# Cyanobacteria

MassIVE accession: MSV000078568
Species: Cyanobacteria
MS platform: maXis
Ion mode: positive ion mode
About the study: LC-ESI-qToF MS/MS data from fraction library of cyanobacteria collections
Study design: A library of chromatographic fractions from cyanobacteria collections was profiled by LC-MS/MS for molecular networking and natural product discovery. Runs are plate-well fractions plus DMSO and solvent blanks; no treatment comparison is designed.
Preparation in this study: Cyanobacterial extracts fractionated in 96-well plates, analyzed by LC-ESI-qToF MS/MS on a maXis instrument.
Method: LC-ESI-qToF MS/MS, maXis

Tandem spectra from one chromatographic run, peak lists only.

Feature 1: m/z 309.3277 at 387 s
```
95.085 Th, 405
99.084 Th, 388
108.089 Th, 430
123.116 Th, 397
125.095 Th, 322
126.099 Th, 422
133.129 Th, 380
139.074 Th, 347
143.104 Th, 1000
151.114 Th, 512
152.121 Th, 322
161.132 Th, 331
165.137 Th, 413
169.123 Th, 835
178.033 Th, 430
203.088 Th, 380
222.192 Th, 364
223.134 Th, 331
229.207 Th, 388
247.089 Th, 306
247.211 Th, 372
250.214 Th, 355
261.116 Th, 298
275.194 Th, 314
277.171 Th, 388
279.116 Th, 322
291.208 Th, 364
291.241 Th, 430
293.220 Th, 380
294.225 Th, 322
307.171 Th, 380
307.226 Th, 554
307.265 Th, 570
```

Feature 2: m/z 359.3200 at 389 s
```
105.067 Th, 88
109.024 Th, 92
131.084 Th, 99
137.057 Th, 88
147.083 Th, 103
147.113 Th, 219
151.036 Th, 1000
152.042 Th, 156
163.110 Th, 107
173.132 Th, 107
176.116 Th, 87
177.160 Th, 88
187.111 Th, 99
189.155 Th, 92
204.070 Th, 109
217.078 Th, 98
218.134 Th, 109
219.135 Th, 90
221.122 Th, 92
231.141 Th, 96
233.118 Th, 123
245.145 Th, 88
255.168 Th, 114
273.142 Th, 127
275.155 Th, 103
275.199 Th, 180
275.992 Th, 92
295.159 Th, 118
301.219 Th, 160
303.235 Th, 140
315.192 Th, 291
316.201 Th, 98
340.167 Th, 90
341.199 Th, 122
344.223 Th, 134
357.208 Th, 144
```

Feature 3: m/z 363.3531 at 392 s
```
135.115 Th, 380
149.020 Th, 440
150.955 Th, 430
151.028 Th, 400
173.140 Th, 450
176.094 Th, 540
193.077 Th, 420
198.194 Th, 390
209.157 Th, 410
218.064 Th, 500
218.117 Th, 500
226.219 Th, 480
233.123 Th, 380
247.216 Th, 480
269.084 Th, 400
281.209 Th, 380
286.122 Th, 490
286.311 Th, 1000
287.247 Th, 400
287.338 Th, 400
291.145 Th, 450
295.162 Th, 810
304.112 Th, 400
305.157 Th, 410
306.281 Th, 420
316.909 Th, 380
326.221 Th, 380
327.229 Th, 500
329.217 Th, 510
343.215 Th, 400
344.159 Th, 400
348.131 Th, 410
361.076 Th, 380
361.191 Th, 530
361.228 Th, 820
361.288 Th, 380
```

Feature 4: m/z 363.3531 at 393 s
```
75.880 Th, 333
88.114 Th, 405
145.058 Th, 333
157.063 Th, 397
193.088 Th, 762
226.944 Th, 317
232.070 Th, 310
233.123 Th, 310
234.187 Th, 405
240.189 Th, 595
249.134 Th, 310
251.161 Th, 301
254.244 Th, 301
259.102 Th, 365
259.141 Th, 294
260.196 Th, 373
263.121 Th, 341
263.173 Th, 349
268.213 Th, 301
277.179 Th, 436
279.862 Th, 397
285.142 Th, 365
286.306 Th, 1000
304.271 Th, 317
317.216 Th, 317
321.115 Th, 317
328.239 Th, 389
342.198 Th, 405
343.240 Th, 413
344.284 Th, 325
347.233 Th, 365
349.078 Th, 301
353.231 Th, 357
357.240 Th, 397
361.147 Th, 310
361.235 Th, 817
```

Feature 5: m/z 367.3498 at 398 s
```
109.094 Th, 691
147.116 Th, 964
165.125 Th, 709
181.093 Th, 655
188.146 Th, 800
192.069 Th, 909
201.076 Th, 727
225.005 Th, 836
235.007 Th, 745
239.127 Th, 673
249.857 Th, 891
265.937 Th, 673
267.161 Th, 727
270.312 Th, 636
287.312 Th, 745
291.205 Th, 727
303.245 Th, 872
309.118 Th, 673
319.108 Th, 836
321.115 Th, 763
324.322 Th, 655
326.842 Th, 636
338.227 Th, 836
346.684 Th, 854
347.207 Th, 1000
350.257 Th, 691
365.192 Th, 727
365.265 Th, 763
```

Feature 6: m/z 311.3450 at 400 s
```
47.077 Th, 44
216.163 Th, 46
239.176 Th, 50
242.930 Th, 53
247.078 Th, 52
249.179 Th, 44
256.750 Th, 67
269.116 Th, 44
270.314 Th, 115
271.314 Th, 44
287.074 Th, 44
309.167 Th, 52
309.240 Th, 1000
```

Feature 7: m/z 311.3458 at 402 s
```
136.971 Th, 43
150.034 Th, 43
169.122 Th, 50
170.086 Th, 62
173.031 Th, 45
185.096 Th, 42
197.953 Th, 57
199.108 Th, 50
212.058 Th, 45
214.974 Th, 51
217.187 Th, 49
219.134 Th, 69
225.073 Th, 45
233.183 Th, 54
244.934 Th, 62
247.081 Th, 80
249.888 Th, 62
260.119 Th, 43
270.307 Th, 77
290.160 Th, 43
293.184 Th, 74
293.259 Th, 63
295.212 Th, 52
308.670 Th, 55
308.845 Th, 52
309.123 Th, 82
309.240 Th, 1000
```

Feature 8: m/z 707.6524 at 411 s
```
158.964 Th, 79
163.031 Th, 81
218.152 Th, 71
226.944 Th, 92
237.041 Th, 84
289.139 Th, 73
311.257 Th, 1000
312.262 Th, 144
315.116 Th, 88
319.016 Th, 92
319.152 Th, 79
339.195 Th, 100
351.153 Th, 96
366.945 Th, 79
368.914 Th, 94
377.845 Th, 83
394.216 Th, 88
407.108 Th, 102
417.137 Th, 75
419.157 Th, 71
419.184 Th, 175
419.233 Th, 115
420.196 Th, 83
455.174 Th, 79
462.992 Th, 81
510.303 Th, 86
568.398 Th, 77
574.600 Th, 77
580.812 Th, 77
595.369 Th, 88
623.289 Th, 98
626.338 Th, 96
647.811 Th, 79
665.138 Th, 77
681.234 Th, 81
705.459 Th, 134
```

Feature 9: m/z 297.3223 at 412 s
```
113.091 Th, 656
149.096 Th, 766
149.144 Th, 922
165.175 Th, 625
171.142 Th, 594
189.169 Th, 656
193.152 Th, 687
194.901 Th, 656
210.902 Th, 813
217.994 Th, 656
219.135 Th, 719
219.176 Th, 781
225.215 Th, 735
226.953 Th, 797
257.087 Th, 922
257.257 Th, 735
258.273 Th, 813
258.297 Th, 547
264.972 Th, 578
272.924 Th, 1000
279.241 Th, 609
295.193 Th, 844
```

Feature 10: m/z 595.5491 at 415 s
```
168.139 Th, 49
209.112 Th, 57
220.929 Th, 49
264.202 Th, 69
269.157 Th, 41
270.330 Th, 54
281.100 Th, 44
288.919 Th, 42
305.120 Th, 48
305.176 Th, 62
305.200 Th, 43
305.249 Th, 55
306.968 Th, 51
309.238 Th, 125
310.236 Th, 51
311.254 Th, 1000
312.262 Th, 147
317.171 Th, 45
349.165 Th, 45
405.652 Th, 65
485.356 Th, 48
525.280 Th, 94
527.846 Th, 45
530.808 Th, 56
530.959 Th, 47
548.277 Th, 51
552.833 Th, 42
593.425 Th, 55
```

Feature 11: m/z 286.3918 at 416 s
```
71.083 Th, 128
95.080 Th, 138
107.068 Th, 457
107.084 Th, 170
111.116 Th, 958
112.114 Th, 152
113.130 Th, 183
143.107 Th, 121
145.097 Th, 135
164.003 Th, 128
177.157 Th, 125
189.086 Th, 156
191.144 Th, 145
195.832 Th, 159
199.170 Th, 253
200.163 Th, 142
203.876 Th, 177
213.160 Th, 177
220.934 Th, 253
223.245 Th, 125
227.936 Th, 180
229.100 Th, 132
231.168 Th, 121
247.132 Th, 135
254.223 Th, 142
257.108 Th, 156
267.097 Th, 128
268.292 Th, 152
280.905 Th, 149
284.180 Th, 152
284.289 Th, 315
284.331 Th, 1000
284.878 Th, 149
```

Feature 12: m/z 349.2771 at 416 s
```
115.001 Th, 311
174.075 Th, 508
200.177 Th, 377
227.087 Th, 295
235.138 Th, 746
252.032 Th, 295
269.904 Th, 402
289.189 Th, 377
293.175 Th, 426
309.200 Th, 1000
310.206 Th, 320
311.221 Th, 311
329.255 Th, 246
335.314 Th, 295
347.178 Th, 344
349.276 Th, 443
```

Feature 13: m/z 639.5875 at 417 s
```
131.080 Th, 44
151.150 Th, 41
155.076 Th, 58
177.054 Th, 44
253.995 Th, 44
285.217 Th, 68
309.210 Th, 54
311.252 Th, 540
312.256 Th, 164
313.261 Th, 48
327.228 Th, 78
335.215 Th, 46
348.926 Th, 47
349.176 Th, 1000
349.231 Th, 42
350.180 Th, 320
351.182 Th, 137
351.255 Th, 58
352.191 Th, 114
352.276 Th, 42
354.142 Th, 59
355.224 Th, 46
367.219 Th, 42
370.088 Th, 42
372.884 Th, 48
405.739 Th, 53
526.223 Th, 57
543.311 Th, 45
546.316 Th, 42
557.276 Th, 55
606.415 Th, 50
615.844 Th, 58
```

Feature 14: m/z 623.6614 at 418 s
```
311.255 Th, 674
312.256 Th, 179
335.220 Th, 1000
336.220 Th, 263
```

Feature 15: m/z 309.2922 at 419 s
```
107.067 Th, 455
111.117 Th, 347
217.191 Th, 365
221.149 Th, 1000
235.209 Th, 410
307.262 Th, 333
```

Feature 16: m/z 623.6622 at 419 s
```
311.256 Th, 568
312.259 Th, 131
335.219 Th, 1000
336.223 Th, 324
```

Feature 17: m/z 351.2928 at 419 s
```
103.052 Th, 54
117.997 Th, 63
125.133 Th, 100
135.124 Th, 71
151.099 Th, 77
235.100 Th, 54
235.127 Th, 74
235.155 Th, 65
239.181 Th, 65
251.165 Th, 70
252.077 Th, 57
272.299 Th, 74
280.316 Th, 90
284.187 Th, 66
289.173 Th, 68
295.189 Th, 56
297.141 Th, 65
308.343 Th, 65
309.202 Th, 1000
310.206 Th, 203
335.202 Th, 57
343.198 Th, 70
349.179 Th, 295
349.267 Th, 51
```

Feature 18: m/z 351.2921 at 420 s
```
137.058 Th, 135
139.076 Th, 102
145.099 Th, 91
153.099 Th, 82
156.981 Th, 80
157.021 Th, 106
163.143 Th, 87
184.826 Th, 82
191.136 Th, 106
193.196 Th, 82
197.034 Th, 127
201.062 Th, 85
209.077 Th, 91
221.080 Th, 125
223.171 Th, 99
243.201 Th, 95
283.215 Th, 125
309.207 Th, 1000
310.086 Th, 93
310.205 Th, 340
311.212 Th, 93
311.257 Th, 89
312.181 Th, 74
331.200 Th, 78
346.253 Th, 85
349.182 Th, 266
349.276 Th, 99
```

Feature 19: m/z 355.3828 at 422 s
```
121.095 Th, 158
124.067 Th, 136
137.061 Th, 468
137.137 Th, 192
139.069 Th, 189
160.887 Th, 136
189.133 Th, 143
190.095 Th, 200
209.043 Th, 185
215.174 Th, 170
217.876 Th, 140
220.939 Th, 192
221.004 Th, 158
221.149 Th, 158
249.187 Th, 185
265.199 Th, 174
269.134 Th, 136
270.978 Th, 136
277.182 Th, 1000
278.185 Th, 260
279.191 Th, 117
281.103 Th, 162
284.298 Th, 162
288.916 Th, 215
295.196 Th, 151
296.182 Th, 147
300.212 Th, 170
305.238 Th, 238
314.245 Th, 162
329.919 Th, 230
```

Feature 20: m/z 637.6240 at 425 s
```
311.255 Th, 1000
312.261 Th, 188
313.261 Th, 57
321.342 Th, 43
349.180 Th, 168
493.301 Th, 41
```

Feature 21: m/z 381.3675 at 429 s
```
108.013 Th, 95
114.916 Th, 100
115.079 Th, 100
136.049 Th, 95
142.074 Th, 100
158.965 Th, 107
176.930 Th, 95
188.098 Th, 125
191.114 Th, 115
194.124 Th, 107
195.096 Th, 120
203.920 Th, 97
205.126 Th, 137
244.136 Th, 105
248.003 Th, 97
251.175 Th, 107
255.192 Th, 130
270.147 Th, 102
282.978 Th, 105
286.234 Th, 100
291.231 Th, 105
294.141 Th, 105
311.257 Th, 1000
312.259 Th, 170
313.251 Th, 100
316.004 Th, 97
352.068 Th, 95
361.199 Th, 87
377.232 Th, 102
379.185 Th, 62
379.254 Th, 127
379.288 Th, 212
```

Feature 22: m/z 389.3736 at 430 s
```
60.970 Th, 88
149.052 Th, 74
164.027 Th, 84
167.032 Th, 80
179.057 Th, 72
180.070 Th, 94
180.190 Th, 82
187.141 Th, 92
205.991 Th, 183
216.054 Th, 74
222.162 Th, 86
226.037 Th, 88
226.789 Th, 114
228.957 Th, 118
240.161 Th, 86
253.910 Th, 92
267.209 Th, 84
271.126 Th, 98
283.025 Th, 106
283.082 Th, 88
309.202 Th, 70
311.149 Th, 88
311.254 Th, 1000
312.254 Th, 558
313.262 Th, 145
314.245 Th, 70
349.188 Th, 76
353.215 Th, 88
361.204 Th, 56
369.225 Th, 98
387.119 Th, 70
387.205 Th, 72
387.255 Th, 72
387.299 Th, 74
```

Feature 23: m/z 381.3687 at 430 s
```
120.051 Th, 175
132.009 Th, 204
149.018 Th, 213
184.056 Th, 194
188.108 Th, 237
205.089 Th, 190
207.143 Th, 180
218.117 Th, 199
229.204 Th, 180
305.176 Th, 289
311.258 Th, 1000
312.259 Th, 474
313.262 Th, 256
333.231 Th, 190
341.203 Th, 180
347.276 Th, 218
362.189 Th, 175
362.258 Th, 190
365.198 Th, 152
369.798 Th, 175
375.267 Th, 265
```

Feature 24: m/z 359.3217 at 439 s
```
55.003 Th, 314
107.009 Th, 492
108.047 Th, 452
108.074 Th, 371
109.013 Th, 371
119.020 Th, 339
135.046 Th, 355
138.064 Th, 355
139.052 Th, 323
151.038 Th, 379
152.045 Th, 355
153.047 Th, 331
158.922 Th, 379
158.969 Th, 452
165.057 Th, 484
166.059 Th, 387
175.058 Th, 387
189.121 Th, 307
195.056 Th, 444
202.094 Th, 307
203.119 Th, 403
206.164 Th, 452
210.051 Th, 403
220.926 Th, 331
235.118 Th, 347
248.903 Th, 379
274.109 Th, 1000
321.042 Th, 395
327.358 Th, 387
341.225 Th, 613
342.229 Th, 307
345.409 Th, 339
355.976 Th, 331
356.285 Th, 992
357.253 Th, 314
357.290 Th, 831
```

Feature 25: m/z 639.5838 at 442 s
```
79.092 Th, 89
217.105 Th, 83
226.950 Th, 96
229.122 Th, 107
264.195 Th, 98
270.984 Th, 102
288.919 Th, 81
311.257 Th, 1000
312.258 Th, 246
313.254 Th, 98
326.890 Th, 87
342.192 Th, 102
355.207 Th, 98
359.136 Th, 81
367.224 Th, 76
377.247 Th, 81
405.087 Th, 76
417.804 Th, 87
427.186 Th, 85
437.320 Th, 87
483.298 Th, 76
570.297 Th, 85
593.299 Th, 76
597.386 Th, 91
636.673 Th, 76
637.391 Th, 65
```

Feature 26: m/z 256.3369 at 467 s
```
101.005 Th, 573
102.090 Th, 747
144.136 Th, 600
149.128 Th, 693
167.916 Th, 520
172.163 Th, 587
181.156 Th, 547
188.044 Th, 680
194.136 Th, 533
195.917 Th, 733
213.925 Th, 1000
219.136 Th, 507
220.922 Th, 560
222.943 Th, 560
227.173 Th, 653
229.192 Th, 480
237.216 Th, 640
242.170 Th, 600
243.127 Th, 573
254.170 Th, 667
```

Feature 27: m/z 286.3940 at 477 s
```
148.085 Th, 569
215.070 Th, 969
220.931 Th, 1000
227.047 Th, 662
252.312 Th, 800
252.900 Th, 754
264.934 Th, 615
284.299 Th, 554
```

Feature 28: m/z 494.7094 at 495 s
```
135.105 Th, 260
145.070 Th, 363
146.981 Th, 295
149.095 Th, 308
158.964 Th, 315
163.109 Th, 288
173.050 Th, 329
183.063 Th, 267
197.970 Th, 315
208.126 Th, 240
208.151 Th, 281
221.127 Th, 281
226.953 Th, 1000
242.288 Th, 342
270.322 Th, 219
272.170 Th, 240
278.864 Th, 281
288.930 Th, 212
290.842 Th, 281
307.874 Th, 308
308.324 Th, 267
337.331 Th, 240
361.253 Th, 335
422.292 Th, 281
441.740 Th, 288
444.806 Th, 356
453.311 Th, 253
491.312 Th, 349
492.282 Th, 445
492.320 Th, 185
492.547 Th, 240
```

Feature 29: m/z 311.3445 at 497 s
```
129.037 Th, 625
135.045 Th, 734
137.127 Th, 797
151.167 Th, 766
174.895 Th, 594
189.157 Th, 734
191.088 Th, 594
234.233 Th, 766
235.194 Th, 563
247.069 Th, 656
258.290 Th, 656
259.907 Th, 625
277.896 Th, 1000
294.287 Th, 625
296.780 Th, 734
309.123 Th, 422
309.235 Th, 750
```

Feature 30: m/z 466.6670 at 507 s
```
197.976 Th, 435
206.021 Th, 447
213.801 Th, 447
241.135 Th, 835
242.288 Th, 1000
318.153 Th, 447
319.188 Th, 600
325.747 Th, 518
329.857 Th, 506
335.227 Th, 412
358.001 Th, 659
363.158 Th, 412
383.158 Th, 588
391.322 Th, 565
392.440 Th, 565
446.383 Th, 424
449.406 Th, 518
461.183 Th, 447
463.763 Th, 447
```

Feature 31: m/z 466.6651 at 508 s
```
113.093 Th, 522
189.042 Th, 467
232.131 Th, 533
242.282 Th, 889
262.931 Th, 400
291.199 Th, 400
314.300 Th, 422
329.167 Th, 544
330.935 Th, 445
334.146 Th, 511
344.160 Th, 456
369.067 Th, 422
384.991 Th, 500
409.214 Th, 467
423.177 Th, 422
457.775 Th, 456
463.283 Th, 378
463.794 Th, 500
464.269 Th, 1000
464.715 Th, 422
465.144 Th, 400
```

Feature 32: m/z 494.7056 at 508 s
```
221.080 Th, 527
226.947 Th, 1000
270.320 Th, 473
288.917 Th, 419
356.904 Th, 717
379.204 Th, 581
380.119 Th, 514
382.796 Th, 473
424.902 Th, 514
453.939 Th, 744
458.295 Th, 500
477.232 Th, 500
489.929 Th, 487
492.271 Th, 487
492.306 Th, 663
492.355 Th, 365
```

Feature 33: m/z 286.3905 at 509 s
```
115.959 Th, 403
116.107 Th, 371
127.889 Th, 637
165.994 Th, 331
167.940 Th, 363
176.980 Th, 307
179.175 Th, 323
192.016 Th, 420
220.935 Th, 331
228.141 Th, 282
247.886 Th, 315
269.182 Th, 363
269.302 Th, 258
284.295 Th, 1000
```

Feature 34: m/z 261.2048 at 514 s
```
139.020 Th, 414
185.124 Th, 598
203.111 Th, 586
218.962 Th, 529
220.171 Th, 483
230.894 Th, 483
241.142 Th, 494
241.189 Th, 402
241.278 Th, 540
258.090 Th, 402
259.076 Th, 1000
259.124 Th, 391
259.213 Th, 540
259.286 Th, 460
```

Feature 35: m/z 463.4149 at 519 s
```
190.888 Th, 758
242.286 Th, 1000
258.899 Th, 827
279.843 Th, 724
298.339 Th, 655
308.787 Th, 724
385.312 Th, 758
395.300 Th, 741
418.862 Th, 638
461.279 Th, 724
461.794 Th, 603
```

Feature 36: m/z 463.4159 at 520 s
```
135.074 Th, 768
242.281 Th, 750
292.883 Th, 839
296.161 Th, 1000
350.237 Th, 839
393.198 Th, 965
401.149 Th, 750
460.342 Th, 785
460.530 Th, 679
461.320 Th, 750
```

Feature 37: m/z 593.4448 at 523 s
```
135.079 Th, 333
173.072 Th, 342
213.165 Th, 395
215.131 Th, 325
235.119 Th, 351
243.121 Th, 325
252.862 Th, 368
253.052 Th, 325
274.221 Th, 342
320.860 Th, 342
323.150 Th, 447
354.263 Th, 386
389.191 Th, 368
431.179 Th, 316
432.202 Th, 430
433.258 Th, 360
442.978 Th, 316
447.226 Th, 316
449.463 Th, 386
461.247 Th, 552
462.228 Th, 447
474.236 Th, 430
491.192 Th, 474
502.773 Th, 342
505.213 Th, 658
506.281 Th, 456
509.284 Th, 333
533.257 Th, 1000
534.245 Th, 517
545.236 Th, 360
553.776 Th, 325
562.104 Th, 395
567.343 Th, 325
590.408 Th, 377
590.474 Th, 333
591.257 Th, 325
```

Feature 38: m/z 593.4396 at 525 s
```
162.941 Th, 483
288.917 Th, 517
296.340 Th, 517
298.165 Th, 483
311.246 Th, 494
314.846 Th, 540
354.286 Th, 460
363.165 Th, 529
399.824 Th, 529
421.111 Th, 586
445.869 Th, 620
447.222 Th, 816
455.274 Th, 540
456.825 Th, 551
460.228 Th, 620
464.233 Th, 414
475.251 Th, 437
478.240 Th, 414
489.241 Th, 529
493.214 Th, 540
506.300 Th, 471
509.237 Th, 460
522.336 Th, 448
522.673 Th, 529
525.278 Th, 425
531.324 Th, 425
533.254 Th, 1000
534.256 Th, 977
534.295 Th, 494
535.253 Th, 517
548.270 Th, 598
554.264 Th, 483
564.206 Th, 540
565.263 Th, 448
583.345 Th, 632
590.359 Th, 529
```

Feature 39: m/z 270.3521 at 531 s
```
136.002 Th, 957
155.970 Th, 891
158.964 Th, 1000
211.990 Th, 761
215.174 Th, 869
243.133 Th, 783
250.925 Th, 935
```

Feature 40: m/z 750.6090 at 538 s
```
195.110 Th, 92
227.944 Th, 82
230.943 Th, 98
257.113 Th, 73
288.914 Th, 96
375.246 Th, 86
379.909 Th, 84
409.302 Th, 77
421.300 Th, 82
430.910 Th, 79
434.295 Th, 96
437.165 Th, 75
439.348 Th, 103
440.913 Th, 92
441.256 Th, 79
441.285 Th, 75
442.292 Th, 67
466.543 Th, 100
653.297 Th, 52
655.305 Th, 63
670.472 Th, 90
684.452 Th, 50
693.350 Th, 109
694.334 Th, 82
709.375 Th, 1000
710.385 Th, 381
711.384 Th, 726
711.642 Th, 82
712.381 Th, 297
713.387 Th, 105
747.539 Th, 117
```
